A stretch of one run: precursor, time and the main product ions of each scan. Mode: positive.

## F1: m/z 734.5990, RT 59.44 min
mz_values = [184.029, 193.132, 294.346, 589.678, 609.575, 610.491, 611.632, 716.270]
intensity_values = [100, 4, 26, 13, 3, 2, 15, 2]

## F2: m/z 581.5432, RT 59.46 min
mz_values = [233.868, 313.349, 340.290, 345.292, 456.870, 525.365, 526.279, 563.729]
intensity_values = [19, 14, 14, 10, 7, 100, 44, 59]

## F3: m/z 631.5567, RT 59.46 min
mz_values = [93.069, 95.085, 97.100, 107.084, 109.100, 111.079, 111.116, 113.095, 121.100, 123.115, 125.131, 135.115, 137.131, 139.110, 149.131, 151.146, 153.126, 163.146, 165.162, 177.162, 179.177, 191.177, 247.239, 264.265, 265.250, 275.270, 293.280, 631.558]
intensity_values = [9, 48, 31, 10, 36, 3, 18, 3, 31, 18, 3, 31, 7, 2, 18, 5, 4, 8, 4, 4, 2, 2, 10, 4, 22, 7, 22, 100]

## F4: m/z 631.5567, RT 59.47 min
mz_values = [135.049, 137.125, 149.096, 151.115, 163.190, 165.106, 177.153, 179.229, 191.239, 193.229, 209.163, 223.151, 237.176, 247.214, 251.207, 264.235, 265.236, 275.285, 293.285, 303.295, 321.268, 331.390, 349.298, 539.555, 557.590, 575.592, 612.584, 613.733]
intensity_values = [8, 2, 8, 4, 6, 4, 4, 3, 4, 2, 3, 3, 4, 15, 2, 2, 85, 20, 100, 2, 19, 5, 51, 5, 33, 7, 3, 4]

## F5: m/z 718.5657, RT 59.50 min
mz_values = [184.032, 265.175, 491.374, 597.664, 645.434, 699.290, 700.606]
intensity_values = [100, 2, 3, 3, 5, 4, 5]

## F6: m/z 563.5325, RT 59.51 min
mz_values = [123.158, 125.151, 127.168, 135.005, 151.158, 155.124, 165.121, 169.179, 170.197, 193.185, 207.242, 225.153, 233.236, 247.262, 262.263, 263.275, 281.296, 282.314, 289.255, 304.264, 307.297, 321.348, 323.320, 324.269, 426.507, 467.328]
intensity_values = [4, 9, 11, 10, 7, 14, 3, 37, 2, 7, 5, 54, 4, 13, 5, 57, 100, 3, 21, 3, 38, 29, 36, 6, 10, 13]

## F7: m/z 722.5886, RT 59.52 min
mz_values = [184.071, 185.075, 186.075, 722.589]
intensity_values = [100, 27, 11, 3]

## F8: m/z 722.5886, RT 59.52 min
mz_values = [184.075, 185.090, 220.965, 299.999, 402.224, 403.275, 422.374, 490.391, 552.594, 576.738, 598.626, 599.664, 626.965, 640.487, 657.315, 659.218, 678.634, 701.640, 704.739]
intensity_values = [68, 13, 5, 4, 26, 16, 24, 10, 5, 47, 100, 43, 8, 26, 8, 9, 56, 9, 23]

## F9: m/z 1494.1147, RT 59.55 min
mz_values = [605.610, 606.637, 607.591, 720.610, 721.651, 722.678, 734.728, 735.730, 746.657, 747.669, 748.654, 760.733, 761.700, 762.720, 772.672, 773.674, 774.691, 786.728, 787.798, 832.698, 904.695, 929.746, 930.703, 956.031, 956.898, 1434.113, 1435.248, 1494.123]
intensity_values = [9, 16, 7, 27, 34, 5, 12, 9, 87, 100, 24, 18, 15, 3, 31, 41, 13, 6, 5, 3, 3, 8, 8, 3, 3, 8, 4, 5]

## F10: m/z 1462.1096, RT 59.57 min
mz_values = [154.925, 184.071, 227.238, 248.089, 331.952, 339.290, 377.877, 389.163, 439.479, 441.517, 453.952, 468.559, 547.487, 605.555, 684.323, 741.856, 834.483, 1185.268, 1298.478]
intensity_values = [5, 100, 6, 6, 6, 7, 5, 6, 6, 6, 6, 5, 7, 15, 6, 6, 6, 8, 21]

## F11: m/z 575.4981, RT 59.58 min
mz_values = [93.069, 95.085, 97.064, 97.100, 107.084, 109.100, 111.116, 121.100, 123.115, 133.100, 135.115, 137.131, 139.110, 147.115, 149.131, 151.146, 161.130, 163.146, 175.146, 237.219, 239.234, 245.223, 262.250, 263.234, 265.250, 293.279, 313.270, 575.496]
intensity_values = [18, 100, 5, 30, 19, 66, 10, 44, 37, 8, 34, 19, 5, 6, 19, 9, 7, 12, 8, 6, 7, 9, 5, 29, 6, 5, 6, 53]

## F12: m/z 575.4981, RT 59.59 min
mz_values = [121.852, 133.067, 135.034, 149.135, 151.186, 153.150, 159.029, 195.131, 219.185, 221.090, 245.012, 249.233, 263.323, 265.223, 283.350, 291.240, 301.150, 313.284, 319.326, 321.255, 323.329, 327.300, 335.343, 347.390, 364.871, 465.560, 501.357, 557.572]
intensity_values = [19, 10, 15, 20, 8, 5, 16, 5, 11, 16, 12, 26, 47, 21, 19, 5, 19, 70, 100, 7, 9, 4, 51, 5, 4, 5, 14, 14]

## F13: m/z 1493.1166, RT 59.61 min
mz_values = [605.667, 606.679, 720.615, 721.718, 734.664, 735.769, 746.637, 747.634, 748.640, 758.609, 759.808, 760.748, 761.740, 772.685, 773.670, 786.758, 787.744, 903.777, 929.673, 930.733, 955.767, 1433.476, 1434.386]
intensity_values = [22, 21, 25, 15, 6, 4, 100, 53, 5, 3, 2, 15, 6, 34, 19, 3, 2, 3, 9, 6, 3, 6, 4]

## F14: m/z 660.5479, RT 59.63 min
mz_values = [135.083, 137.142, 173.066, 179.146, 219.180, 236.170, 248.304, 265.246, 266.211, 276.192, 303.361, 321.298, 322.347, 347.352, 358.334, 359.347, 360.403, 376.188, 377.455, 378.361, 423.926, 470.857, 544.047, 586.563, 604.696, 633.506, 642.795, 658.622]
intensity_values = [6, 6, 9, 8, 19, 7, 10, 59, 21, 23, 27, 100, 82, 11, 7, 9, 21, 18, 36, 14, 8, 7, 30, 78, 29, 9, 55, 17]

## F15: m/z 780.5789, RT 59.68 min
mz_values = [257.868, 376.055, 423.795, 597.452, 600.965, 696.962, 721.569, 758.042]
intensity_values = [12, 25, 7, 6, 78, 28, 100, 20]

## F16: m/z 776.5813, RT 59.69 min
mz_values = [120.965, 124.998, 164.006, 184.071, 185.074, 186.075, 187.079, 307.295, 635.529, 733.504]
intensity_values = [8, 3, 9, 100, 20, 17, 4, 2, 4, 5]

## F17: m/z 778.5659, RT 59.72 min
mz_values = [91.053, 93.069, 95.085, 105.069, 107.084, 109.100, 117.068, 119.084, 120.965, 121.099, 129.069, 131.084, 133.099, 135.115, 145.100, 147.115, 171.115, 184.070, 294.312, 312.322, 387.285, 392.288]
intensity_values = [6, 7, 4, 6, 6, 2, 3, 6, 2, 6, 2, 5, 5, 3, 4, 3, 2, 7, 20, 3, 100, 20]

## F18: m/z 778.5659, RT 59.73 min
mz_values = [166.865, 185.137, 264.227, 334.932, 387.358, 388.039, 392.362, 478.527, 482.191, 508.199, 564.821, 593.892, 653.636, 654.657, 711.514]
intensity_values = [22, 4, 23, 7, 13, 9, 37, 13, 9, 12, 3, 10, 11, 100, 17]

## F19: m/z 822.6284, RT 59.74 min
mz_values = [184.004, 185.112, 536.552, 639.867, 681.767, 724.617, 763.742]
intensity_values = [100, 2, 4, 4, 8, 2, 11]

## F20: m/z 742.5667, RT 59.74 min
mz_values = [93.069, 95.085, 97.100, 109.100, 111.116, 121.100, 123.115, 135.115, 146.980, 149.131, 163.146, 184.071, 247.239, 265.249, 279.265, 292.296, 306.312, 325.270, 337.270, 339.285, 353.301, 365.301, 367.316, 390.272, 404.287, 537.518, 601.509, 683.490]
intensity_values = [3, 9, 6, 7, 3, 7, 3, 8, 11, 4, 2, 68, 2, 4, 3, 5, 9, 4, 6, 100, 64, 5, 6, 10, 17, 7, 3, 9]

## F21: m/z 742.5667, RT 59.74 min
mz_values = [184.065, 216.880, 457.276, 460.891, 538.528, 565.414, 618.681, 627.745, 641.906, 683.658, 684.813, 685.512]
intensity_values = [21, 3, 6, 12, 12, 13, 15, 5, 8, 100, 10, 10]

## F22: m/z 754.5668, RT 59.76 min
mz_values = [93.069, 95.085, 105.069, 107.084, 109.100, 119.084, 121.100, 123.115, 133.100, 135.115, 149.131, 163.146, 266.281, 294.312, 363.285, 364.257, 365.301, 391.316, 392.288]
intensity_values = [5, 10, 2, 4, 6, 2, 5, 3, 3, 4, 2, 2, 3, 9, 100, 7, 7, 43, 19]

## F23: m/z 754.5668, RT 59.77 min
mz_values = [227.245, 290.065, 364.395, 390.325, 392.109, 418.263, 428.797, 470.174, 507.480, 695.356, 696.771, 712.855]
intensity_values = [51, 50, 22, 32, 100, 66, 13, 13, 21, 74, 44, 17]

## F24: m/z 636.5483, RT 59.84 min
mz_values = [212.036, 219.127, 248.254, 270.167, 277.316, 283.190, 333.253, 364.285, 369.332, 371.235, 451.289, 452.774, 484.341, 510.437, 577.523, 581.394, 594.389, 618.620, 630.994]
intensity_values = [19, 17, 30, 22, 80, 55, 47, 70, 41, 29, 14, 11, 14, 46, 39, 26, 29, 100, 34]

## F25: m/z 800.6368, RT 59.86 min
mz_values = [183.986, 185.056, 186.118, 414.385, 489.353, 507.349, 659.682, 677.657, 741.558, 757.620, 782.578, 791.904, 800.639]
intensity_values = [61, 11, 4, 7, 6, 4, 20, 9, 4, 100, 2, 2, 10]

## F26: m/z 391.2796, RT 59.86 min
mz_values = [91.053, 93.069, 95.084, 97.100, 105.069, 107.084, 109.100, 119.084, 121.100, 123.116, 131.084, 133.100, 135.115, 145.099, 149.022, 167.032, 292.296, 293.300]
intensity_values = [6, 12, 18, 2, 3, 7, 9, 2, 6, 2, 3, 2, 5, 3, 100, 3, 15, 20]

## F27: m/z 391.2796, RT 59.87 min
mz_values = [91.046, 95.110, 109.134, 121.149, 133.089, 135.097, 137.122, 145.128, 148.995, 151.150, 159.046, 173.150, 175.183, 177.092, 189.180, 193.081, 205.144, 207.143, 219.154, 247.228, 261.267, 275.314, 292.283, 294.313, 299.148, 317.325, 335.199, 373.351]
intensity_values = [10, 21, 26, 19, 10, 19, 21, 16, 25, 13, 11, 18, 25, 12, 16, 15, 12, 10, 16, 17, 10, 11, 10, 100, 65, 31, 18, 19]

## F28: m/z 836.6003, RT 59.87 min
mz_values = [146.980, 184.071, 265.249, 293.280, 467.247, 631.557, 653.539, 777.530, 836.603]
intensity_values = [100, 76, 3, 3, 5, 42, 74, 16, 5]

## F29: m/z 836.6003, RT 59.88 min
mz_values = [512.231, 540.309, 653.583, 777.583, 778.632]
intensity_values = [3, 3, 26, 100, 4]

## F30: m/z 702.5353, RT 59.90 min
mz_values = [339.250, 364.218, 390.245, 392.279, 684.550]
intensity_values = [27, 100, 4, 5, 14]

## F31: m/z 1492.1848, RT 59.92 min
mz_values = [605.636, 718.529, 719.648, 720.643, 734.662, 744.665, 745.706, 746.642, 747.733, 758.648, 760.693, 772.630, 773.667, 786.628, 903.748, 929.779, 955.827, 1433.263]
intensity_values = [3, 5, 3, 29, 7, 5, 6, 100, 9, 3, 15, 39, 6, 6, 2, 7, 3, 6]

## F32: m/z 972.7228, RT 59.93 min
mz_values = [109.100, 121.100, 166.195, 184.071, 194.794, 204.973, 250.250, 251.255, 262.250, 263.253, 264.267, 265.268, 276.223, 280.261, 282.275, 283.016, 425.444, 466.800, 515.873, 618.612, 628.594, 629.593, 630.602, 631.606, 632.612, 648.614, 955.209, 967.368]
intensity_values = [4, 4, 3, 21, 3, 3, 18, 8, 100, 68, 26, 7, 3, 7, 6, 6, 3, 4, 3, 4, 4, 10, 21, 4, 10, 7, 3, 3]

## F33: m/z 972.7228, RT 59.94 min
mz_values = [262.229, 365.243, 606.532, 617.746, 618.663, 628.742, 629.627, 630.674, 631.918, 632.866, 633.540, 646.774, 647.678, 648.688, 649.338, 707.485, 780.775, 790.903, 791.659, 808.791, 809.722, 810.876, 811.712, 843.315, 887.849, 927.763, 953.985, 954.751]
intensity_values = [3, 2, 3, 10, 5, 28, 53, 100, 18, 8, 4, 18, 58, 74, 3, 3, 4, 3, 2, 8, 24, 45, 4, 5, 5, 5, 4, 9]

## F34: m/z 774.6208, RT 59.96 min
mz_values = [183.985, 184.961, 186.061, 633.629, 731.521]
intensity_values = [100, 27, 10, 5, 14]

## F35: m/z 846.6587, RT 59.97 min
mz_values = [184.199, 246.084, 310.113, 380.160, 401.256, 508.332, 538.865, 564.752, 580.397, 605.560, 628.788, 635.835, 639.774, 648.771, 661.562, 679.507, 705.021, 705.640, 744.822, 764.606, 786.866, 787.620, 803.659]
intensity_values = [20, 8, 4, 4, 11, 27, 13, 16, 5, 10, 10, 10, 8, 9, 18, 5, 21, 46, 6, 3, 23, 100, 64]

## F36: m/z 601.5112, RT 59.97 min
mz_values = [93.069, 95.085, 97.100, 107.084, 109.100, 111.116, 119.084, 121.100, 123.115, 133.100, 135.115, 137.131, 147.115, 149.131, 151.146, 161.131, 163.146, 165.162, 175.146, 245.223, 247.239, 263.234, 264.266, 265.250, 509.464, 527.475, 545.486, 601.512]
intensity_values = [8, 42, 13, 9, 30, 5, 4, 21, 17, 6, 20, 9, 6, 12, 6, 6, 7, 4, 4, 7, 5, 18, 4, 10, 5, 14, 19, 100]

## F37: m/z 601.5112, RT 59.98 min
mz_values = [147.109, 149.160, 191.218, 245.253, 247.247, 263.273, 265.195, 279.277, 305.290, 319.240, 321.362, 335.257, 337.313, 339.285, 367.284, 411.507, 447.539, 471.383, 481.711, 489.427, 491.422, 503.415, 509.573, 527.519, 531.606, 545.513, 580.246, 583.600]
intensity_values = [8, 8, 7, 13, 12, 26, 38, 7, 8, 56, 15, 16, 14, 20, 11, 9, 7, 10, 7, 10, 9, 9, 34, 96, 8, 100, 8, 25]

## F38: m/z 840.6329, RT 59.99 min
mz_values = [184.067, 189.010, 235.184, 375.183, 463.191, 494.496, 514.135, 528.077, 544.586, 550.380, 556.377, 572.258, 597.452, 601.642, 717.654, 781.651, 800.067, 803.678]
intensity_values = [100, 3, 2, 4, 4, 5, 6, 8, 6, 3, 3, 3, 3, 4, 12, 32, 6, 3]

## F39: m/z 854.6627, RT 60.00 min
mz_values = [184.200, 186.031, 340.263, 423.393, 438.277, 464.493, 490.541, 514.145, 515.370, 516.338, 517.397, 543.224, 570.513, 586.477, 589.708, 599.431, 602.567, 605.636, 606.467, 667.715, 671.678, 792.754, 794.663, 795.672, 809.645, 812.812, 830.826, 837.581]
intensity_values = [5, 5, 13, 7, 7, 9, 15, 3, 3, 4, 7, 5, 9, 5, 10, 5, 17, 17, 5, 4, 8, 8, 8, 100, 12, 5, 8, 5]

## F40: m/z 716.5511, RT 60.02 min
mz_values = [95.084, 97.100, 109.100, 111.115, 121.100, 135.115, 149.131, 184.071, 265.249, 280.296, 294.312, 311.254, 325.270, 339.285, 353.301, 378.272, 392.288]
intensity_values = [5, 4, 3, 2, 5, 5, 3, 19, 3, 8, 3, 2, 35, 100, 15, 16, 6]

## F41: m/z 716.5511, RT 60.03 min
mz_values = [183.991, 325.263, 339.260, 353.295, 364.269, 378.252, 392.278, 406.373, 575.540, 698.587]
intensity_values = [3, 8, 26, 4, 12, 100, 34, 2, 3, 20]

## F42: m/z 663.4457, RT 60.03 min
mz_values = [439.198, 495.260, 551.321, 607.383]
intensity_values = [14, 100, 69, 18]

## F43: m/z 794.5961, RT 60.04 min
mz_values = [97.100, 120.965, 124.998, 146.980, 164.006, 184.071, 262.250, 589.548, 611.530, 631.558, 653.539, 735.521]
intensity_values = [2, 2, 3, 22, 3, 100, 6, 11, 9, 3, 3, 18]

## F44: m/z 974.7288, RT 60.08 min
mz_values = [630.713, 631.752, 632.714, 648.784, 650.779, 811.761, 956.816]
intensity_values = [5, 10, 17, 3, 7, 2, 100]

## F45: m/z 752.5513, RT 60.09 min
mz_values = [184.037, 347.236, 412.263, 524.597, 605.583, 606.662, 627.607, 628.598, 629.688, 653.491, 658.515, 708.553, 717.533, 734.086]
intensity_values = [6, 3, 6, 41, 12, 8, 23, 100, 5, 3, 5, 84, 10, 3]

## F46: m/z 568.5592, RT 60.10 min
mz_values = [95.084, 97.100, 109.100, 123.115, 254.281, 266.281, 284.291, 302.301, 532.538, 550.549]
intensity_values = [8, 3, 5, 3, 4, 40, 100, 5, 8, 66]

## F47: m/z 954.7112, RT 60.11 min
mz_values = [252.266, 264.266, 265.269, 282.276, 600.601, 612.601, 614.616, 630.612]
intensity_values = [15, 100, 10, 15, 2, 4, 7, 5]

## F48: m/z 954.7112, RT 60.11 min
mz_values = [264.258, 600.687, 612.678, 614.709, 630.663, 631.348, 792.710]
intensity_values = [48, 7, 100, 18, 92, 3, 10]

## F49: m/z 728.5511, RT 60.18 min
mz_values = [95.085, 97.100, 107.084, 109.100, 111.116, 121.100, 123.115, 129.053, 133.100, 135.115, 147.115, 149.131, 161.131, 245.223, 247.239, 263.234, 265.250, 292.296, 294.312, 337.270, 339.285, 364.257, 365.301, 390.272, 392.288]
intensity_values = [9, 4, 2, 6, 2, 5, 4, 3, 2, 5, 2, 3, 2, 4, 2, 3, 3, 6, 7, 81, 100, 4, 19, 18, 15]

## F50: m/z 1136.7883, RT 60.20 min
mz_values = [309.187, 359.037, 408.689, 498.460, 536.487, 604.644, 614.949, 632.685, 648.803, 649.665, 650.712, 689.800, 776.733, 785.061, 788.843, 811.510, 812.413, 837.685, 855.101, 889.432, 952.731, 973.844, 975.249, 1043.763, 1076.866, 1118.905, 1119.812, 1136.797]
intensity_values = [23, 19, 13, 69, 23, 16, 26, 60, 17, 15, 100, 13, 36, 22, 29, 13, 31, 14, 41, 14, 24, 56, 40, 18, 69, 21, 18, 86]

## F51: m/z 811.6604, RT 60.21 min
mz_values = [184.043, 281.244, 282.105, 283.344, 470.451, 485.169, 628.821, 631.629, 648.583, 649.604, 751.606, 752.541, 793.712]
intensity_values = [12, 2, 3, 4, 2, 4, 9, 7, 2, 11, 8, 100, 8]

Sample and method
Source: Homo sapiens
Acquired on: LTQ Orbitrap Velos
Sample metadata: extract: MPLEx chloroform/methanol, organic phase (lipids); method: lipidomics LC-MS/MS, positive mode, C18 column, LTQ Orbitrap Velos; strain: Calu-3; time: 36 h; treatment: pandemic H1N1 influenza virus (Cal04); material: cultured lung cells, lipid extract
Project: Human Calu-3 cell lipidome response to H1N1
